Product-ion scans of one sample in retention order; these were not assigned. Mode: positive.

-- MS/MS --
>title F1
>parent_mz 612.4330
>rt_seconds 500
# mz	INTENSITY
175.1367	1
227.1348	1
267.1623	1
283.2752	1
317.1822	1
399.2225	1
505.3358	1
609.3546	2
609.4238	5
609.9316	2
610.3608	1
610.4347	2
612.4313	100

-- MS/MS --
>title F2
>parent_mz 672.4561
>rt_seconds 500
# mz	INTENSITY
133.0908	4
166.0997	3
283.2738	12
337.1133	5
349.1947	4
375.2089	2
377.2270	2
648.3715	2
669.4144	5
669.4749	9
670.4632	7
672.4564	100

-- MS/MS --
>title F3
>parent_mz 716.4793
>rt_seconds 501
# mz	INTENSITY
283.2720	3
284.2751	3
337.1162	9
399.2244	18
400.2292	5
401.2176	4
712.9822	2
713.4196	3
713.4933	6
714.4851	12
716.4819	100

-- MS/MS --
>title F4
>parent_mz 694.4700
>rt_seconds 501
# mz	INTENSITY
337.1180	12
338.1172	4
691.3926	5
691.5158	53
691.9666	2
692.5131	24
692.8934	4
692.9645	6
694.4698	100

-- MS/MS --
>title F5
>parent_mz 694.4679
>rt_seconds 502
# mz	INTENSITY
89.0617	2
133.0860	2
337.1125	5
338.1235	2
359.2241	2
691.5145	72
692.3992	4
692.5174	36
694.4685	100

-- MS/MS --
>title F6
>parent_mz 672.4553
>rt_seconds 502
# mz	INTENSITY
85.1077	2
95.0874	2
177.1167	2
188.1111	2
283.2723	5
337.1118	3
359.2251	3
377.2286	2
647.3636	2
669.4216	3
669.4825	5
669.9830	2
670.3839	2
670.4465	8
672.4552	100

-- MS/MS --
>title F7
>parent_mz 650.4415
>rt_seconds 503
# mz	INTENSITY
281.1425	2
337.1146	100
338.1164	16
647.4296	4
647.4882	20
648.4408	7
648.4958	10
650.4412	32

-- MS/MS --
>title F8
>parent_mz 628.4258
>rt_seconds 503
# mz	INTENSITY
177.1197	4
283.2685	12
288.9470	3
333.1785	3
337.1113	4
359.2220	3
505.3006	4
625.4191	8
626.4324	5
628.4265	100

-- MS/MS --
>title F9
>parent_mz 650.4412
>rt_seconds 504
# mz	INTENSITY
337.1144	100
338.1192	15
339.1173	2
647.4882	39
648.4507	10
648.4922	18
650.4417	50

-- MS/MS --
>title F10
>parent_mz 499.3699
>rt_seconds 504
# mz	INTENSITY
158.9690	5
261.1155	4
322.8828	2
441.2266	3
483.3659	3
496.3518	3
497.2961	6
497.3871	14
499.3737	100

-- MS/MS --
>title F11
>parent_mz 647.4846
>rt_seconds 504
# mz	INTENSITY
89.0623	3
133.0874	2
250.1230	3
337.1143	100
338.1183	9
612.4235	5
612.9368	3
644.3870	2
644.4483	3
644.4965	4
645.4528	7
647.4875	66

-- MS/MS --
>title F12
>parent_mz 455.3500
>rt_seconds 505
# mz	INTENSITY
331.2252	6
437.3508	4
452.3351	8
453.3447	15
455.3454	100

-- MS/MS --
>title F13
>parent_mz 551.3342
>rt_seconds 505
# mz	INTENSITY
337.1133	2
338.1152	6
339.1160	2
384.2097	3
449.2635	5
450.2616	3
451.2772	2
477.2583	9
495.2637	4
548.3879	6
549.3255	6
549.3915	5
551.3356	100

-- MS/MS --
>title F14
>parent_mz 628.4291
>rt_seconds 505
# mz	INTENSITY
133.0889	2
337.1099	3
359.2232	2
505.2953	2
625.4236	7
626.3801	2
626.4245	7
628.4266	100

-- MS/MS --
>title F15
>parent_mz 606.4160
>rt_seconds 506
# mz	INTENSITY
337.1128	7
338.1203	2
365.1469	8
366.1446	4
541.3101	3
603.3266	2
603.4595	100
603.8996	2
604.4637	49
606.4119	84

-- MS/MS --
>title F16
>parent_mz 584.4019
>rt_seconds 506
# mz	INTENSITY
133.0910	3
144.0801	4
261.1425	5
267.1658	8
268.1697	4
284.2786	3
337.1151	4
406.2382	3
535.3170	3
541.3058	10
581.3926	5
581.8943	6
582.3986	10
584.3965	100

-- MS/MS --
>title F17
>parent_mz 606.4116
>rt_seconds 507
# mz	INTENSITY
261.1212	2
337.1140	3
365.1477	8
366.1482	4
519.3156	1
541.2998	3
603.2908	2
603.4032	5
603.4587	34
604.4602	14
604.8152	2
604.9016	4
606.4124	100

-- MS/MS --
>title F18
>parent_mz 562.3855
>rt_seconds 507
# mz	INTENSITY
135.1217	2
207.1424	2
240.9307	2
261.1552	4
322.8687	2
515.3302	4
519.2641	3
519.3210	10
520.3209	3
559.1497	8
559.3004	3
559.4324	100
560.1467	8
560.3393	5
560.3862	8
560.4356	47
562.3858	68

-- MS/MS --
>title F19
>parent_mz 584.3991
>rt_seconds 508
# mz	INTENSITY
133.0893	3
267.1677	3
317.1815	2
541.3018	11
581.4138	5
582.4042	8
584.3984	100

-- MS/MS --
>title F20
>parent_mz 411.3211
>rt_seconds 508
# mz	INTENSITY
410.3752	6
411.3187	100

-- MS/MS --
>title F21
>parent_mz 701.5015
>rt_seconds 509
# mz	INTENSITY
226.9579	1
337.1144	2
365.1525	1
644.0223	1
698.4469	1
699.4622	3
701.5023	100

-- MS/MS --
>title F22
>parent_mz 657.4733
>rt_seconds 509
# mz	INTENSITY
338.1152	1
339.1221	1
611.4197	1
653.9487	1
654.3894	1
654.4501	2
654.9468	1
655.3859	2
655.4469	4
657.4724	100

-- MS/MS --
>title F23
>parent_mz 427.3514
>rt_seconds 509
# mz	INTENSITY
158.9706	6
342.8490	5
427.3528	100

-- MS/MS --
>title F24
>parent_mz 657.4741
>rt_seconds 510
# mz	INTENSITY
261.1176	2
310.2906	1
654.4497	2
655.4423	4
655.9064	1
657.4729	100

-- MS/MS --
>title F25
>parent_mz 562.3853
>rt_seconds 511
# mz	INTENSITY
207.1061	7
207.1440	12
220.9432	6
288.9364	6
309.2874	9
337.1187	7
498.8160	7
559.3725	10
559.4323	21
560.3900	14
562.3874	100

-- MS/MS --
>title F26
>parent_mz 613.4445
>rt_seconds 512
# mz	INTENSITY
317.1780	5
337.1129	3
545.3539	2
610.4142	3
611.4222	13
611.9228	8
613.4451	100

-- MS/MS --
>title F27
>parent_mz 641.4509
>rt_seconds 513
# mz	INTENSITY
175.1360	1
305.1638	2
325.2083	3
337.1147	4
389.2692	1
392.8686	1
529.3717	1
638.4343	2
638.9238	1
639.4580	3
641.4525	100

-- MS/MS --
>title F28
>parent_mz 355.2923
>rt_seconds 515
# mz	INTENSITY
354.4210	18
355.2914	100
355.4273	4

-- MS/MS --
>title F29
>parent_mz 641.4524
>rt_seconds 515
# mz	INTENSITY
117.0939	1
157.1078	1
233.1824	1
305.1660	1
325.2054	2
326.2118	1
337.1134	2
389.2631	1
447.2951	1
460.8257	1
505.3538	1
563.3881	1
638.4305	2
638.9291	1
639.4282	2
639.4578	2
639.9335	1
641.4521	100

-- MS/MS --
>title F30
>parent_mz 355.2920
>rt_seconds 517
# mz	INTENSITY
354.4155	14
355.2925	100
355.4263	5

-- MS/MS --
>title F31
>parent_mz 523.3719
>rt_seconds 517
# mz	INTENSITY
207.1174	6
209.0862	5
322.8768	7
520.3782	6
521.3550	60
523.3740	100

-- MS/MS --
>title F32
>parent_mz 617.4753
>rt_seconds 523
# mz	INTENSITY
290.9358	2
317.1778	8
331.9625	3
337.1115	3
353.9639	2
393.9829	5
415.9739	2
456.0013	4
476.0070	6
478.0028	9
520.0121	2
540.0223	24
558.0278	10
614.4169	3
614.4802	4
615.4451	12
615.9077	2
617.4762	100

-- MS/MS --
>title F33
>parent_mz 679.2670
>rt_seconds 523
# mz	INTENSITY
337.1128	37
338.1183	14
339.1232	2
365.1459	100
366.1485	21
656.1030	3
656.4363	2
675.9725	6
676.4708	7
676.9600	2
677.4653	14

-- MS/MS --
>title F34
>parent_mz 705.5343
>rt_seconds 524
# mz	INTENSITY
226.9550	6
337.1072	5
365.1458	50
366.1512	7
537.3698	3
542.4550	12
644.0117	5
670.4739	6
670.9839	6
685.7684	5
702.4352	3
702.5396	11
703.4688	12
703.9623	3
705.5293	100

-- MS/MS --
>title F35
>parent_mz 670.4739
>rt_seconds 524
# mz	INTENSITY
325.2005	2
365.1488	3
366.1464	2
377.2210	2
627.0720	2
667.4131	5
667.4705	8
667.5233	7
668.4647	3
668.5291	4
668.7433	2
670.4759	100

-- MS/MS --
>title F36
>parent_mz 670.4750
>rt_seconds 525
# mz	INTENSITY
117.0949	1
131.0713	1
627.4150	2
667.4102	2
667.4674	4
667.5323	6
667.9074	1
668.4514	3
668.5149	2
668.7675	1
670.4736	100

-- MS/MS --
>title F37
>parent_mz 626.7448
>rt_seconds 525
# mz	INTENSITY
89.0627	8
158.9682	7
177.1139	8
317.1777	6
337.1135	17
565.3700	7
623.0491	52
623.3885	7
624.0479	45
624.4313	21
624.9299	6
625.0680	6
626.7446	100

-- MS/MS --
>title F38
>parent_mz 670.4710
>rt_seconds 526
# mz	INTENSITY
117.0944	1
447.2992	1
494.7818	1
505.3549	1
563.3969	1
621.4238	1
667.4173	1
667.4614	2
667.5335	2
667.9551	1
668.4349	1
668.4785	1
668.5322	1
668.9331	1
670.4739	100

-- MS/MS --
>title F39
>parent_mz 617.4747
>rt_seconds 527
# mz	INTENSITY
87.0469	3
125.9968	3
240.9224	2
317.1762	4
337.1159	4
351.9677	4
373.9906	3
393.9832	5
413.9812	4
415.9809	5
455.9993	3
476.0037	5
478.0006	9
540.0188	25
558.0287	8
597.3949	11
597.7249	4
614.4201	4
614.4810	4
615.4216	15
615.4609	11
615.7397	6
615.9014	3
617.4761	100

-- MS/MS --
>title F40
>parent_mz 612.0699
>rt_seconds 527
# mz	INTENSITY
109.1022	5
155.1116	4
177.1161	4
337.1091	5
609.3461	15
609.4241	50
609.5145	4
609.9311	24
610.0688	5
610.3393	7
610.4236	17
612.0690	100

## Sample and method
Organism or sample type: Homo sapiens
Acquired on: impact
Method: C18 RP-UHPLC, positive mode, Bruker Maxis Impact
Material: Urine
Dataset: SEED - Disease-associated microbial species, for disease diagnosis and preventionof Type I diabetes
